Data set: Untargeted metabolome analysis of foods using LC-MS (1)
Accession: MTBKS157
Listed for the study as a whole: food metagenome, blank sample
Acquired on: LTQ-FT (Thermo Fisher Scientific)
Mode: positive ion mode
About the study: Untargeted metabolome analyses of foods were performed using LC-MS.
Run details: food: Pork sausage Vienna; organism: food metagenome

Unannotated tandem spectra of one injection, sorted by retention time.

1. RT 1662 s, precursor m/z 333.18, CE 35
++++ (70-100%): m/z 287.0817
+++ (30-70%): m/z 315.1993
++ (10-30%): m/z 211.8422,330.0009

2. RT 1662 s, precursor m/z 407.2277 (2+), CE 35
++++ (70-100%): m/z 213.1127,310.1622
+++ (30-70%): m/z 254.2486,350.3688,561.4759
++ (10-30%): m/z 505.4336,602.5029
+ (0-10%): m/z 194.9981,301.7687,346.7958,357.0825,357.7843,389.1038,393.7090,394.4140,400.5309,459.5045,499.3887

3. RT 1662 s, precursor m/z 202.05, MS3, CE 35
++++ (70-100%): m/z 184.0623
++ (10-30%): m/z 115.9553,141.9444,174.0450
+ (0-10%): m/z 86.9679,97.8255,99.8910,103.0472,124.1021,156.0632,166.0896

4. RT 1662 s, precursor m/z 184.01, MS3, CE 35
++++ (70-100%): m/z 141.9875,166.0277
++ (10-30%): m/z 123.8923,156.1377
+ (0-10%): m/z 76.8663,86.1131,95.0004,112.0547,123.0551,138.1534

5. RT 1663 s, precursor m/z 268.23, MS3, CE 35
++++ (70-100%): m/z 212.0615
+ (0-10%): m/z 183.9000,252.1668

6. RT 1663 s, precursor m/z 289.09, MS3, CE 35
++++ (70-100%): m/z 161.9179,271.1318
+++ (30-70%): m/z 179.0087
++ (10-30%): m/z 271.9858
+ (0-10%): m/z 111.2257,130.1743,269.3263

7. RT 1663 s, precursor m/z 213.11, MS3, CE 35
++++ (70-100%): m/z 116.0229
+++ (30-70%): m/z 69.9482

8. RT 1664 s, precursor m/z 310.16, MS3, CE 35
++++ (70-100%): m/z 213.1623
+++ (30-70%): m/z 125.7469
++ (10-30%): m/z 195.1391
+ (0-10%): m/z 167.1409

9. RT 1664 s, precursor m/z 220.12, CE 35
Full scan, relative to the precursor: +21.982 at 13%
++++ (70-100%): m/z 202.0183
++ (10-30%): m/z 89.9154,183.9577
+ (0-10%): m/z 71.8854,116.0927,174.1181,176.1410

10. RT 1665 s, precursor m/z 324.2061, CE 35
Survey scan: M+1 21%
++++ (70-100%): m/z 268.1952
+ (0-10%): m/z 212.1413,306.1166

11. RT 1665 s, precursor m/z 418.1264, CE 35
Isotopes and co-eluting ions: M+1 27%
++++ (70-100%): m/z 289.1189
++ (10-30%): m/z 179.0199,271.1207,308.1882,343.2098
+ (0-10%): m/z 162.0157,243.1082,245.1165,271.9764,370.1920,400.1570

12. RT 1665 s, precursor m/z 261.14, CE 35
++++ (70-100%): m/z 243.0596

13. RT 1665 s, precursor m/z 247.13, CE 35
++++ (70-100%): m/z 229.0454
+++ (30-70%): m/z 201.1285
++ (10-30%): m/z 210.8727,230.0135
+ (0-10%): m/z 116.0379,132.0847,183.1336,186.8774,212.0933

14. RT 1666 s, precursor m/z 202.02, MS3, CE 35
++++ (70-100%): m/z 184.0464
++ (10-30%): m/z 115.9336,141.9101,173.9893
+ (0-10%): m/z 98.0061,99.9306,103.0363,124.0499,155.8984,165.9893

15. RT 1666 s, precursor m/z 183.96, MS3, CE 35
++++ (70-100%): m/z 141.9137
+++ (30-70%): m/z 166.0570
++ (10-30%): m/z 123.9028,156.0399
+ (0-10%): m/z 84.9616,86.0775,112.3446,113.0810,138.1360

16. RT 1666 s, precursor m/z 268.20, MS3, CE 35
++++ (70-100%): m/z 212.1085
++ (10-30%): m/z 252.1684
+ (0-10%): m/z 148.9133,184.2041

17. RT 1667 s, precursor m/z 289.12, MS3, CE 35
++++ (70-100%): m/z 161.9918,179.0185,271.0978
++ (10-30%): m/z 271.9088
+ (0-10%): m/z 110.9346,127.8773,144.0442

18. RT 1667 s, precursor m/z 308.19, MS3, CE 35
++++ (70-100%): m/z 179.0210
+++ (30-70%): m/z 143.9505,161.7728
++ (10-30%): m/z 233.1484,291.1139

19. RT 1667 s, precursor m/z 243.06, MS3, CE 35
++++ (70-100%): m/z 196.9907,225.0490
++ (10-30%): m/z 132.0402
+ (0-10%): m/z 200.2680,215.1742

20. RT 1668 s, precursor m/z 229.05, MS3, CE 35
++++ (70-100%): m/z 210.9036
+++ (30-70%): m/z 201.1688,212.1063
++ (10-30%): m/z 182.9347,187.0684
+ (0-10%): m/z 109.0250,200.2810

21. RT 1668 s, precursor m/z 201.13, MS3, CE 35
++++ (70-100%): m/z 183.0005
++ (10-30%): m/z 85.9999,140.9814,184.0942
+ (0-10%): m/z 114.9029,132.9707,138.0645,142.0512,144.9015,156.1144

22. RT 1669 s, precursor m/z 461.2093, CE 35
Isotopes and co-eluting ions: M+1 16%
++++ (70-100%): m/z 242.1486
+ (0-10%): m/z 358.0852,379.2994,400.9270,403.2892,417.4651,425.1966,443.3109,444.2482,452.9256

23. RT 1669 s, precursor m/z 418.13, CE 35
++++ (70-100%): m/z 289.1154
++ (10-30%): m/z 271.1157,308.2517,343.2323
+ (0-10%): m/z 161.9516,179.0040,186.8726,255.0458,272.2286,400.2135,408.7115

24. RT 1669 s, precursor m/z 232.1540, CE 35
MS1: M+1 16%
++++ (70-100%): m/z 172.9589
+++ (30-70%): m/z 84.9186
+ (0-10%): m/z 144.0054,154.9315,168.0424,188.2016,191.0220,214.0307

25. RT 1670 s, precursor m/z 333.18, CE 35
++++ (70-100%): m/z 114.0388
+++ (30-70%): m/z 287.2806,315.1813,316.2485
++ (10-30%): m/z 204.1250,271.2501,321.7733
+ (0-10%): m/z 108.9710,202.0165,215.2488,232.0602,254.8357,274.0700,283.9795,288.7833,292.0109,298.8279,317.7414

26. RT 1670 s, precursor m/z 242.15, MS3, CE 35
++++ (70-100%): m/z 224.2415
+++ (30-70%): m/z 112.0472
++ (10-30%): m/z 152.9221
+ (0-10%): m/z 194.0644

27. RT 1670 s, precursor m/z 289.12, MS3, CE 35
++++ (70-100%): m/z 161.9962,271.1086
+++ (30-70%): m/z 178.9778
++ (10-30%): m/z 271.9202
+ (0-10%): m/z 144.0087,186.0223,242.9507

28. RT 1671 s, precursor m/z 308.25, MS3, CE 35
++++ (70-100%): m/z 178.9821
+++ (30-70%): m/z 233.0897
+ (0-10%): m/z 113.9507,180.9140,245.2072,290.2690

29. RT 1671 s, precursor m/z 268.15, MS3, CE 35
++++ (70-100%): m/z 212.1171
+ (0-10%): m/z 183.9742,252.2826

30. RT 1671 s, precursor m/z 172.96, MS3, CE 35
++++ (70-100%): m/z 84.9204
++ (10-30%): m/z 154.4885
+ (0-10%): m/z 70.7954

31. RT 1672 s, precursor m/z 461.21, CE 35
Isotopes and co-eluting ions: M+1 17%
++++ (70-100%): m/z 242.0779
+ (0-10%): m/z 226.7975,374.9238,386.2032,389.2609,392.4558,407.3833,442.5374,443.2937,448.8986

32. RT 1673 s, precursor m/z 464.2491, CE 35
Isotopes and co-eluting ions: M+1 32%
++++ (70-100%): m/z 310.2012
+ (0-10%): m/z 195.0693,213.1404,252.0991,270.1521,349.2082,446.2658,447.6956

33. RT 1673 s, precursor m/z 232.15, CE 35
++++ (70-100%): m/z 173.0738
+++ (30-70%): m/z 84.8792
+ (0-10%): m/z 143.9652,185.8833,191.0532,204.0316,205.2634,214.1052,215.1722

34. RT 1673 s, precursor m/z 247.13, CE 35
++++ (70-100%): m/z 228.9988
+++ (30-70%): m/z 201.0473,210.9084
+ (0-10%): m/z 116.1424,132.0885,182.9713,187.0288,212.0956,230.0675

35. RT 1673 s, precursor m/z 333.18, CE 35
++++ (70-100%): m/z 113.9983,315.0997
+++ (30-70%): m/z 316.1319
++ (10-30%): m/z 222.8432,286.8157
+ (0-10%): m/z 169.9033,201.9096,274.1098,323.9736

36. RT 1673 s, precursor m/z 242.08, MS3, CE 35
++++ (70-100%): m/z 224.2077
++ (10-30%): m/z 111.9561,152.9665
+ (0-10%): m/z 171.2002,180.2432,195.9982

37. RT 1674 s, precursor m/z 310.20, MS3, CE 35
++++ (70-100%): m/z 213.1591
+++ (30-70%): m/z 195.0278
++ (10-30%): m/z 125.8473
+ (0-10%): m/z 98.2684,115.9934,161.4802,167.1400

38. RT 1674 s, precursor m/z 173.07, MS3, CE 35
++++ (70-100%): m/z 84.8599
++ (10-30%): m/z 65.7573,154.6740

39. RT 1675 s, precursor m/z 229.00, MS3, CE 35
++++ (70-100%): m/z 210.8535,211.9995
+++ (30-70%): m/z 187.0710,201.1602
++ (10-30%): m/z 183.0624
+ (0-10%): m/z 168.9130,223.6304

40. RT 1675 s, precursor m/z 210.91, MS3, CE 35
++++ (70-100%): m/z 182.9678
+++ (30-70%): m/z 169.1754
++ (10-30%): m/z 55.0697

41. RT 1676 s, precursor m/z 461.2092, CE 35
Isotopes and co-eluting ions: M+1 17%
++++ (70-100%): m/z 242.0843
+ (0-10%): m/z 224.1191,295.9236,329.1326,329.9124,366.7527,432.0878,433.4001,434.0384,443.3534,451.8589

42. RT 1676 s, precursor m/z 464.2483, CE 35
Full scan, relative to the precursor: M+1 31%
++++ (70-100%): m/z 310.1156
+ (0-10%): m/z 252.2421,270.0793,349.3125,446.5180

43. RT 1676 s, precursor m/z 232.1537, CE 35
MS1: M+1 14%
++++ (70-100%): m/z 173.0313
++ (10-30%): m/z 84.8769
+ (0-10%): m/z 144.0671,188.2105,214.1593

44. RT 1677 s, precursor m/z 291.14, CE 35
++++ (70-100%): m/z 247.2120
+++ (30-70%): m/z 169.9500,245.2316,273.0919
++ (10-30%): m/z 109.0149,229.1035
+ (0-10%): m/z 124.1599,134.1224,153.0283,170.9723,180.0739,206.1906,212.2105,224.1606,227.2634,228.1525,248.1732,255.0229

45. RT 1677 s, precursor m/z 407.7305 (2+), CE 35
++++ (70-100%): m/z 213.0571,310.1653,350.2575,561.3878
+++ (30-70%): m/z 254.1716,350.8651,602.5674
++ (10-30%): m/z 214.2324,301.6939,311.2816,505.3426,562.4554
+ (0-10%): m/z 195.0882,302.3318,458.7065,461.6243,523.2410,603.6146

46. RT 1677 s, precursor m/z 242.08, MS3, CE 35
++++ (70-100%): m/z 224.0611
++ (10-30%): m/z 112.0056,152.9297
+ (0-10%): m/z 124.8982,171.1072,179.9498

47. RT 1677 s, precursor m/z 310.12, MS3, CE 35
++++ (70-100%): m/z 195.0683,213.1693
+ (0-10%): m/z 97.5941,125.5462,126.1996,184.2861

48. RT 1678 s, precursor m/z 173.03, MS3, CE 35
++++ (70-100%): m/z 84.8479
+ (0-10%): m/z 70.4810,154.6924

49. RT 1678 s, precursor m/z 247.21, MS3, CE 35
++++ (70-100%): m/z 108.9285
+++ (30-70%): m/z 229.2158
++ (10-30%): m/z 126.0436,212.0312
+ (0-10%): m/z 83.1701,94.0079,95.2331,105.9171,112.0308,118.2627,136.0957,162.0988,166.0437,168.1291,200.3840

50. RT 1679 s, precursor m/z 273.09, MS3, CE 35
++++ (70-100%): m/z 245.3004
+++ (30-70%): m/z 229.1539
+ (0-10%): m/z 96.9354,97.6415,149.0552,161.3793,189.0630,198.0452,199.2017,206.2504

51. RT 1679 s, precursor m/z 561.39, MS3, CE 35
++++ (70-100%): m/z 310.1969
+++ (30-70%): m/z 252.1273,367.4964,446.5273,464.2934,474.4535,543.6246
++ (10-30%): m/z 214.2986,368.4577,386.3158,418.5081
+ (0-10%): m/z 213.2168,270.5053

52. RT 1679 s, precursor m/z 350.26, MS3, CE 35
++++ (70-100%): m/z 301.7313
+++ (30-70%): m/z 253.2514
++ (10-30%): m/z 195.0937,223.7870,272.0040,329.1678,336.5427
+ (0-10%): m/z 125.8350,250.8992,254.1468,281.9957,328.2274,329.8217,332.2979

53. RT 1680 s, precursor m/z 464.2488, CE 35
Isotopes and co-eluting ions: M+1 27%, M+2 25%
++++ (70-100%): m/z 310.1667
+ (0-10%): m/z 195.0979,213.1275,252.0747,349.2811,375.1477,446.2963

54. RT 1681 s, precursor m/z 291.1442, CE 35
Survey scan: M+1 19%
++++ (70-100%): m/z 247.1652
+++ (30-70%): m/z 170.1117,245.1385,273.1035
++ (10-30%): m/z 108.9896,153.0603,229.1228
+ (0-10%): m/z 105.9913,124.0191,125.9791,135.0300,151.9065,156.0214,206.0525,224.2348,227.1466,248.2718,250.0660

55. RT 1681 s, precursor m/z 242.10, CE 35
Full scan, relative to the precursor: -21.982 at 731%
++++ (70-100%): m/z 224.0991
+++ (30-70%): m/z 152.9459
++ (10-30%): m/z 111.9492
+ (0-10%): m/z 82.8809,171.0918,196.1996,200.9197,222.9740,225.1684

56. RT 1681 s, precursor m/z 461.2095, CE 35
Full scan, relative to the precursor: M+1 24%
++++ (70-100%): m/z 242.0313,243.1363
++ (10-30%): m/z 360.7158,387.6622,421.3664,453.2989
+ (0-10%): m/z 230.9656,297.2433,321.9341,333.2844,402.6741,415.8548,425.0278,427.0437,443.4365,444.2664,448.3874,454.7408

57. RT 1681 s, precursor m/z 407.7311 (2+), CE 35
++++ (70-100%): m/z 350.3516,561.3934
+++ (30-70%): m/z 213.1382,254.1923,310.2235,602.4248
++ (10-30%): m/z 301.7792,505.4637,562.4542
+ (0-10%): m/z 195.1153,214.1678,311.2366,389.3589,398.8768,437.1111,458.4380,506.4470,603.4072

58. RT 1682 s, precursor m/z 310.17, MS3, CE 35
++++ (70-100%): m/z 213.0551
+++ (30-70%): m/z 194.9619
++ (10-30%): m/z 125.8672
+ (0-10%): m/z 97.7270,115.9738,167.0709,175.0822,275.3322,278.1260

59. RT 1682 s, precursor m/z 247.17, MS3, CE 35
++++ (70-100%): m/z 108.9800,229.1597
++ (10-30%): m/z 94.8594,111.7849,125.9400,165.9939,180.1543,225.8436
+ (0-10%): m/z 81.9300,117.9990,122.1781,136.0577,192.9733,200.1558,202.4107,212.3541,217.2444

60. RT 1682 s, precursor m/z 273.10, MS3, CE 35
++++ (70-100%): m/z 245.1862
+++ (30-70%): m/z 229.1475
+ (0-10%): m/z 83.0066,151.7229,160.1946,162.1086,200.3346,206.0566,211.8768,231.9728,254.9253

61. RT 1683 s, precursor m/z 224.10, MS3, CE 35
++++ (70-100%): m/z 194.0620
++ (10-30%): m/z 152.0480,167.9780
+ (0-10%): m/z 114.0893,124.8878

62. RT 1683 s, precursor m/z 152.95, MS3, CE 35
++++ (70-100%): m/z 146.4318

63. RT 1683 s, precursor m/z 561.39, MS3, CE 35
++++ (70-100%): m/z 349.5958,446.2202,464.3948
+++ (30-70%): m/z 213.2493,310.2762
++ (10-30%): m/z 252.1795,284.2533,367.6382,474.5394
+ (0-10%): m/z 214.1460

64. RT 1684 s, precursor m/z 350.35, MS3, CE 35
++++ (70-100%): m/z 253.2856,301.7291
+ (0-10%): m/z 125.8161,127.1892,151.0296,154.9410,194.8651,252.2176,254.9143,272.6502,280.2907,310.3508,328.2432,329.7867,333.3383,336.2431

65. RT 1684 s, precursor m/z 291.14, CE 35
++++ (70-100%): m/z 247.2007
+++ (30-70%): m/z 170.0342,245.2322,273.1948
++ (10-30%): m/z 109.0107,153.0240,229.1599
+ (0-10%): m/z 95.0603,110.0078,124.0133,126.0685,155.9919,162.0471,200.1310,206.0997,212.1761,224.0816,263.1148

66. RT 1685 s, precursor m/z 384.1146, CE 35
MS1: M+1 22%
++++ (70-100%): m/z 252.0381

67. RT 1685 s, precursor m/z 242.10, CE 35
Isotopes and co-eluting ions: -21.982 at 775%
++++ (70-100%): m/z 224.1402
++ (10-30%): m/z 111.9181,152.9080
+ (0-10%): m/z 129.9218,151.9016,171.1581,180.1483,188.2161,211.1850,219.0030,225.2163

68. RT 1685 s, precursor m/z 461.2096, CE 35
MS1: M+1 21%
++++ (70-100%): m/z 242.0124,243.1868
+++ (30-70%): m/z 452.9264
++ (10-30%): m/z 428.2132,444.4270,453.6701
+ (0-10%): m/z 244.0768,250.8824,315.0911,332.0258,345.0062,364.0161,391.3210,399.1138,429.7531,445.1727,446.9320,450.9781

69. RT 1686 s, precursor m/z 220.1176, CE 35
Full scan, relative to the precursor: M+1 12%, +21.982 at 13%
++++ (70-100%): m/z 203.1111
++ (10-30%): m/z 89.9752,185.0698
+ (0-10%): m/z 91.0142,117.0003,173.0545,175.1635,179.9218,202.0728

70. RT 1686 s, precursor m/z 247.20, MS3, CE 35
++++ (70-100%): m/z 109.0729
+++ (30-70%): m/z 229.2395
++ (10-30%): m/z 94.6504,126.1004,200.1986
+ (0-10%): m/z 80.1329,133.7852,136.1588,166.1853,179.8799,212.2986

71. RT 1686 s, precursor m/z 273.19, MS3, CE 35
++++ (70-100%): m/z 245.2134
++ (10-30%): m/z 229.2542
+ (0-10%): m/z 103.9710

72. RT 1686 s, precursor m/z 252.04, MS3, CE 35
++++ (70-100%): m/z 234.1080
+++ (30-70%): m/z 206.0361
++ (10-30%): m/z 136.0945,161.9868,192.0669
+ (0-10%): m/z 187.9664

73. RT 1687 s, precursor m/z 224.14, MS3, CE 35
++++ (70-100%): m/z 194.0380
+ (0-10%): m/z 121.9739,149.8587,152.1119,167.9961,195.8874

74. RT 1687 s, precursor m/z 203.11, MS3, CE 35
++++ (70-100%): m/z 184.9255
++ (10-30%): m/z 115.8343,116.7683,142.9647,175.0938
+ (0-10%): m/z 86.7894,99.6640,142.0254,157.2795,160.7462,167.1671,174.1016
